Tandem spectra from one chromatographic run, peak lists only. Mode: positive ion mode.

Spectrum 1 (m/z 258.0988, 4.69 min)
77.039   4 / 105.029   100 / 106.031   13 / 155.033   4 / 161.989   4 / 163.072   49 / 178.997   13 / 197.009   5 / 203.025   4 / 215.017   15

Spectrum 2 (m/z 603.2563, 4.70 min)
261.107   16 / 365.135   100 / 366.142   19 / 367.143   4

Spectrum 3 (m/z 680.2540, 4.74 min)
337.103   55 / 338.105   10 / 365.135   100 / 366.136   23

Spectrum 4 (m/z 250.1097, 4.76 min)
105.030   86 / 135.046   18 / 181.030   26 / 199.042   100 / 200.043   19 / 201.038   20 / 203.051   15 / 221.064   35 / 239.078   45 / 240.074   18

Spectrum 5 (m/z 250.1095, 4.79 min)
105.030   73 / 135.047   15 / 181.029   15 / 199.042   100 / 201.041   20 / 203.052   11 / 221.062   25 / 237.045   10 / 239.074   52 / 241.075   13

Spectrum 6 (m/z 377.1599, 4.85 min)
105.029   16 / 178.996   12 / 197.010   23 / 197.079   33 / 209.065   13 / 215.020   46 / 258.099   100 / 277.072   18 / 295.084   48 / 313.094   32

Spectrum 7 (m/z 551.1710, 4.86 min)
178.998   21 / 197.009   33 / 215.020   57 / 277.072   17 / 295.083   69 / 296.089   14 / 313.047   20 / 313.093   100 / 314.094   15 / 331.060   67

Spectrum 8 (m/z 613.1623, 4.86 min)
261.107   11 / 271.014   12 / 277.076   7 / 295.082   7 / 329.086   8 / 375.038   52 / 376.044   7 / 393.051   100 / 394.050   19 / 395.048   6

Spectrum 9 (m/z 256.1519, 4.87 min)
77.033   6 / 105.029   100 / 106.032   11 / 160.988   10 / 163.072   10 / 178.998   10 / 197.006   12 / 202.010   4 / 215.020   24 / 216.024   3

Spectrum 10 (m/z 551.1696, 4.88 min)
197.006   27 / 215.019   100 / 233.036   16 / 255.058   16 / 261.108   17 / 295.082   93 / 313.093   84 / 314.091   19 / 331.059   62 / 333.058   23

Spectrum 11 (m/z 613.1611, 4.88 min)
261.106   38 / 271.014   23 / 295.086   13 / 313.094   13 / 347.110   12 / 373.062   15 / 375.039   44 / 376.041   16 / 393.050   100 / 394.049   22

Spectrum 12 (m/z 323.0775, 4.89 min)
105.027   10 / 112.984   8 / 119.035   10 / 160.992   10 / 178.996   29 / 197.010   33 / 209.039   10 / 215.022   100 / 220.033   9 / 295.080   16

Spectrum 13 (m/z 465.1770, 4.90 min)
149.054   9 / 160.985   8 / 178.998   30 / 197.009   39 / 215.020   100 / 216.027   11 / 261.104   9 / 295.081   22 / 313.095   25 / 447.166   10

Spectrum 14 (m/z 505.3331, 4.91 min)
149.056   8 / 197.009   8 / 215.015   7 / 215.034   6 / 261.105   24 / 262.114   7 / 265.172   6 / 267.154   100 / 268.159   10 / 505.335   96

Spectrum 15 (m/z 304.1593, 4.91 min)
107.081   20 / 197.006   29 / 215.018   35 / 219.085   19 / 227.061   15 / 231.087   16 / 247.083   31 / 263.078   100 / 264.083   16 / 287.117   20

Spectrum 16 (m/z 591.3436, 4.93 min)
231.098   7 / 261.064   7 / 261.106   100 / 262.108   11 / 335.205   11 / 337.113   7 / 351.171   8 / 353.227   97 / 354.229   29 / 365.138   17

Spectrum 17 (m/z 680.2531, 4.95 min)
337.102   49 / 338.106   12 / 353.228   11 / 365.134   100 / 366.137   27 / 367.137   4 / 387.204   3

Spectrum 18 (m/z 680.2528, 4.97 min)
337.102   48 / 338.104   7 / 365.134   100 / 366.136   24 / 367.140   4

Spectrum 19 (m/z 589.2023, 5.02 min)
261.104   4 / 275.085   31 / 276.090   10 / 277.185   3 / 337.103   100 / 338.105   18 / 349.193   5 / 365.130   3 / 369.215   3

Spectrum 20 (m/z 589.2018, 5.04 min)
121.059   7 / 259.089   7 / 261.124   7 / 275.083   17 / 281.047   7 / 309.060   8 / 337.105   100 / 338.104   29 / 365.130   9 / 399.059   7

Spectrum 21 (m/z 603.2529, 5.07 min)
259.094   20 / 260.102   4 / 261.106   27 / 365.133   100 / 366.136   22 / 367.140   4

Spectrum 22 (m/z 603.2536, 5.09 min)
243.092   3 / 259.090   18 / 261.107   21 / 365.133   100 / 366.136   18

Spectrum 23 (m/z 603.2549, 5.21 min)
149.056   11 / 153.087   4 / 261.106   27 / 337.102   13 / 351.205   4 / 365.133   100 / 366.135   21 / 373.119   3

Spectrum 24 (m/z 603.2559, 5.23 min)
177.023   4 / 261.106   31 / 261.203   3 / 289.140   4 / 317.664   3 / 337.104   13 / 365.135   100 / 366.133   28 / 367.138   4 / 387.174   3

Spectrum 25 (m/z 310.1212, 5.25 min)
86.987   21 / 92.024   9 / 100.019   23 / 116.012   80 / 118.025   19 / 129.066   12 / 166.953   100 / 181.048   9 / 184.964   13 / 215.025   17

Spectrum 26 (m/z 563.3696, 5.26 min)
155.088   11 / 201.129   15 / 285.065   12 / 325.211   14 / 337.101   100 / 338.107   14 / 366.147   15 / 385.897   13 / 387.212   12 / 561.366   14

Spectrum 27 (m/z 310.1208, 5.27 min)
100.018   15 / 116.013   100 / 118.028   40 / 166.952   84 / 168.951   13 / 177.125   10 / 184.002   11 / 184.964   10 / 196.085   9 / 197.011   12

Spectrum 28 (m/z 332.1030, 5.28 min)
77.035   3 / 105.028   69 / 106.034   6 / 149.055   100 / 150.060   14

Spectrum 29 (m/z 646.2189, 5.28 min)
140.011   16 / 149.055   90 / 163.074   9 / 177.026   24 / 185.074   8 / 332.102   100 / 333.126   10 / 335.206   10 / 337.104   51 / 365.137   9

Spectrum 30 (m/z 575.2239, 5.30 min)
201.124   5 / 233.078   4 / 261.107   47 / 262.111   8 / 337.103   100 / 338.106   25 / 365.133   54 / 366.133   8 / 367.113   3

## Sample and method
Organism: Homo sapiens
Instrument: maXis
Study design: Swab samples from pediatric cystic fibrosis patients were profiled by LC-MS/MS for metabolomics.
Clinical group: pediatric cystic fibrosis
Method: maXis LC-MS/MS
Project: Pediatric CF samples
